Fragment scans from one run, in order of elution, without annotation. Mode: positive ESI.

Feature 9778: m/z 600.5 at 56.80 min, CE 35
181.4 144
209.3 150
210.2 186
224.4 140
239.4 139
273.2 143
281.2 181
294.3 133
307.3 145
355.4 150
356.5 429
357.6 598
358.4 629
359.4 404
360.4 163
381.5 148
411.3 193
454.4 292
455.4 386
456.5 264
501.7 248
502.5 649
503.4 999
504.5 729
505.5 172
541.5 160
582.8 382
583.6 751

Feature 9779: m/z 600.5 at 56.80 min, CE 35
197.2 163
199.4 132
209.3 195
210.3 156
223.2 125
224.3 224
236.3 163
238.3 140
281.3 136
292.4 140
302.1 157
355.4 271
356.4 376
357.3 351
358.4 473
359.5 192
436.6 135
453.7 163
454.4 274
455.5 206
485.3 164
501.3 651
502.4 968
503.5 913
504.4 310
566.5 129
581.6 233
582.5 999

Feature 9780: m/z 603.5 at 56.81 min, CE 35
197.2 112
211.3 111
223.3 102
226.2 99
252.4 87
315.6 106
341.4 105
357.4 201
358.4 370
359.3 482
360.3 325
369.3 83
383.5 86
455.7 134
456.7 128
457.4 163
473.5 95
483.5 160
503.4 200
504.5 804
505.4 999
506.5 212
515.5 96
529.5 110
543.6 275
545.5 132
557.5 170
585.6 585

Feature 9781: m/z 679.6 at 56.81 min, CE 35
326.3 121
327.3 140
349.4 118
365.1 130
375.3 93
385.4 126
386.4 93
407.5 112
410.4 93
423.3 237
447.8 148
462.8 113
493.6 179
505.7 147
531.3 114
533.3 180
537.4 97
591.6 123
605.6 135
615.7 140
616.8 116
619.3 112
623.3 113
633.5 221
660.0 116
660.8 222
661.5 999
662.4 275

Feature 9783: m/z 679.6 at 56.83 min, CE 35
325.5 170
326.5 263
327.5 313
328.4 266
329.2 234
349.5 320
350.5 210
367.3 184
409.3 223
423.4 232
549.4 218
604.6 187
605.3 218
606.4 192
615.4 267
617.4 588
618.4 190
619.6 574
622.7 175
631.6 269
632.8 347
633.6 387
643.3 422
659.5 433
660.5 532
661.5 999
662.6 314
677.7 250

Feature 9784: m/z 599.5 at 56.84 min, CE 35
181.1 93
182.3 97
195.2 111
196.2 124
239.3 100
255.3 93
280.3 100
281.2 93
338.5 92
339.4 123
355.5 139
356.6 222
357.4 382
358.3 391
359.4 334
383.4 137
453.4 90
454.4 163
455.4 174
456.7 122
501.8 110
502.5 672
503.4 998
504.4 531
541.5 90
543.5 188
583.4 999
584.2 113

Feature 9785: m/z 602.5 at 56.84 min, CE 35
185.3 117
210.3 104
238.3 177
255.2 103
294.4 128
297.4 138
298.4 149
309.6 120
312.4 109
325.4 180
357.4 413
358.4 579
359.4 460
360.4 228
361.4 116
424.5 127
454.4 155
455.5 306
456.4 289
457.5 220
483.4 161
503.4 900
504.5 999
505.5 462
542.2 106
583.5 115
584.5 971
585.2 115

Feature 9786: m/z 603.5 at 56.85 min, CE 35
184.3 123
208.9 129
269.2 157
295.2 108
339.4 185
357.5 217
358.3 299
359.4 301
360.4 381
361.6 149
369.0 155
387.5 124
455.7 152
456.4 108
457.3 233
483.6 167
503.5 261
504.4 999
505.4 945
506.5 381
515.6 129
529.5 137
543.6 438
545.6 158
557.6 348
559.6 123
567.6 114
585.5 991

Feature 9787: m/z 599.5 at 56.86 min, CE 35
207.3 168
250.4 173
251.8 169
263.3 172
279.4 159
281.3 145
319.4 139
337.3 148
340.7 168
355.3 310
356.6 326
357.4 614
358.4 580
359.4 205
424.5 169
453.5 428
454.5 222
455.6 243
470.5 175
484.5 145
501.3 424
502.5 999
503.5 850
504.5 247
537.5 155
544.6 164
581.7 235
582.6 728

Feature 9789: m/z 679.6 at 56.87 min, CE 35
326.5 394
327.4 275
328.4 318
329.4 325
349.4 488
351.4 506
365.3 300
384.4 277
407.5 420
408.6 336
433.5 314
489.3 291
519.5 296
561.6 512
615.2 338
616.2 296
617.4 994
619.6 662
620.7 275
631.7 374
632.5 285
633.5 450
643.7 358
659.5 782
660.6 868
661.4 999
662.5 483
677.7 441

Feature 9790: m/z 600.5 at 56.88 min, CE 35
197.3 111
198.3 138
211.3 109
254.3 98
265.3 112
270.3 105
279.4 100
283.3 126
294.4 116
298.3 139
340.3 99
341.3 108
357.4 284
358.4 536
359.5 378
360.5 126
455.5 284
456.4 253
483.6 201
486.8 113
503.4 758
504.3 999
505.4 476
506.4 118
544.7 108
557.4 177
584.5 876
585.5 97

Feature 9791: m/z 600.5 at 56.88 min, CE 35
197.2 145
211.3 113
223.3 120
237.3 131
263.4 162
296.5 109
309.3 147
319.8 101
341.3 183
342.4 102
357.4 609
358.4 387
359.5 235
367.4 131
371.3 117
454.6 141
455.5 268
501.5 116
502.4 361
503.6 999
504.5 428
525.4 121
541.2 327
543.5 335
555.5 119
565.6 144
583.0 207
583.6 503

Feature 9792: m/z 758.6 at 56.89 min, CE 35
249.1 69
265.2 70
267.3 53
280.3 23
281.2 999
298.7 151
321.7 25
325.1 68
327.1 27
341.0 244
355.2 100
358.8 36
415.2 106
429.1 345
477.2 38
503.0 432
503.6 23
600.6 34
627.7 22
657.7 22
669.5 23
673.5 50
684.0 21
697.4 38
698.6 53
699.7 60
739.6 109
740.5 79

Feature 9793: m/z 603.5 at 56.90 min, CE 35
195.1 174
210.3 230
223.2 178
253.1 184
267.5 188
353.5 158
358.5 432
359.4 575
360.3 406
438.8 196
441.4 179
443.1 274
455.8 228
456.5 212
457.4 292
473.2 248
483.5 509
489.4 160
504.5 505
505.4 652
515.4 305
529.4 214
541.5 163
543.5 519
545.6 415
557.7 703
584.9 157
585.6 999

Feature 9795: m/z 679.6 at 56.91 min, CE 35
325.4 264
327.4 416
328.4 421
330.3 235
349.5 378
351.3 423
386.4 233
389.5 235
408.4 315
410.5 283
421.4 270
457.4 294
547.4 299
549.4 268
589.7 297
603.5 233
605.6 277
617.6 601
631.7 684
632.9 569
634.4 284
644.5 256
648.2 234
659.5 246
660.5 319
661.3 999
662.4 696
677.6 308

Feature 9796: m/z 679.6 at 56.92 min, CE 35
326.5 373
327.3 228
328.5 405
329.5 607
330.9 257
350.6 358
353.4 283
380.9 356
381.5 244
385.6 347
386.5 307
388.4 226
408.6 664
409.7 321
452.8 195
501.4 201
523.8 289
527.0 298
530.8 203
532.1 551
544.2 505
578.7 266
595.9 251
633.5 606
634.1 216
662.2 999
663.3 449
674.8 243

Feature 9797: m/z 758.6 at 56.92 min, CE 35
221.1 38
249.1 67
265.0 77
267.1 39
281.2 999
298.8 99
325.0 62
327.1 31
341.1 254
355.2 69
358.6 52
415.2 93
429.0 358
437.3 41
461.4 48
475.4 86
476.6 58
477.3 161
478.3 43
502.9 497
600.5 31
622.0 43
622.9 29
698.5 51
699.5 33
711.8 102
739.6 94
740.9 37

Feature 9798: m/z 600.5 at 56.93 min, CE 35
352.0 77
357.3 90
358.3 60
359.3 75
365.3 69
373.1 60
381.7 85
392.2 79
404.1 87
418.9 361
419.9 132
454.5 536
455.6 999
456.4 545
457.6 141
466.3 113
467.0 163
503.6 174
504.5 148
505.6 109
516.9 105
526.2 82
533.8 744
534.8 759
555.2 65
555.9 228
583.0 77
584.1 134

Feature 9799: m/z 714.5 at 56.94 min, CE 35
431.2 471
432.4 186
456.4 208
457.3 664
458.4 173
480.8 203
548.7 311
565.8 827
566.9 252
567.9 280
569.1 139
576.5 163
577.6 404
599.7 257
628.3 199
628.9 197
645.8 565
646.7 999
667.2 276
667.8 950
668.8 433
685.7 440
691.0 720
691.8 226
695.6 646
696.6 295
697.3 464
699.1 224

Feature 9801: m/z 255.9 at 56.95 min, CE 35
214.9 999
216.0 17
232.7 46

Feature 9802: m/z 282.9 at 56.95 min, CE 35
134.1 374
135.2 64
149.4 58
153.1 51
210.3 86
211.2 151
212.2 50
214.9 655
223.3 45
237.1 103
239.2 61
240.3 116
241.2 230
241.9 999
247.4 310
253.1 49
254.2 57
255.3 51
259.9 132
261.7 83
262.4 235
264.2 133
265.3 379
266.3 135
269.0 44
270.7 75
271.3 148
279.7 91

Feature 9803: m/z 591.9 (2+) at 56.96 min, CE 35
270.5 17
271.4 27
446.2 648
447.1 999
448.0 343
449.0 31

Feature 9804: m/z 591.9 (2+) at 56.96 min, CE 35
270.0 16
271.0 25
271.9 13
445.3 212
446.2 999
447.1 849
448.0 210

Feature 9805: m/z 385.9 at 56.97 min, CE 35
221.0 32
267.2 35
293.2 24
311.1 33
317.4 71
319.4 42
325.4 21
327.3 27
336.8 33
339.0 38
340.1 42
343.5 22
344.9 999
356.4 25
361.8 50
362.5 152
363.4 25
364.7 72
365.4 37
367.2 51
368.1 27
370.5 32
371.5 21
373.9 56
375.3 22
376.2 55
376.8 115
385.7 49

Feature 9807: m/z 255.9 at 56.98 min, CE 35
215.0 999
216.0 34
232.7 58
234.0 17
235.4 17
244.3 16
255.9 10

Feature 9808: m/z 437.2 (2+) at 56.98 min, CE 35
211.0 13
239.1 11
263.3 16
281.2 175
289.0 20
295.0 52
299.1 999
309.2 33
316.9 323
340.0 42
388.4 14
391.2 20
395.2 15
396.1 28
402.1 27
408.9 44
413.8 494
415.1 16
416.2 23
427.7 27
428.5 15
573.6 12
575.5 849
577.5 13
578.6 26
611.4 59
763.4 16
777.3 21

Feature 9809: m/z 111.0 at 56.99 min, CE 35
90.5 999
99.3 408
111.0 20

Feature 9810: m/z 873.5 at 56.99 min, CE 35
263.1 73
281.1 169
313.3 198
319.3 999
337.4 98
375.5 307
399.3 68
431.3 214
449.1 64
455.3 593
473.0 84
491.2 68
505.3 105
519.3 297
543.2 683
557.2 71
561.2 279
593.2 367
611.3 220
617.1 194
631.4 112
635.4 234
711.6 65
729.4 570
826.6 88
827.4 59
854.8 75
855.5 196

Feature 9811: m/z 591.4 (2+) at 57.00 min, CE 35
270.0 14
270.9 28
445.7 491
446.7 999
447.4 300
448.0 180

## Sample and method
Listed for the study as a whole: Medicago truncatula, blank sample
MS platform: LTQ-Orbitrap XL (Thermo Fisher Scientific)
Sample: organism: Medicago truncatula; tissue: shoot; cultivar: Jemalong A17; treatment: 13C-labeled
Title: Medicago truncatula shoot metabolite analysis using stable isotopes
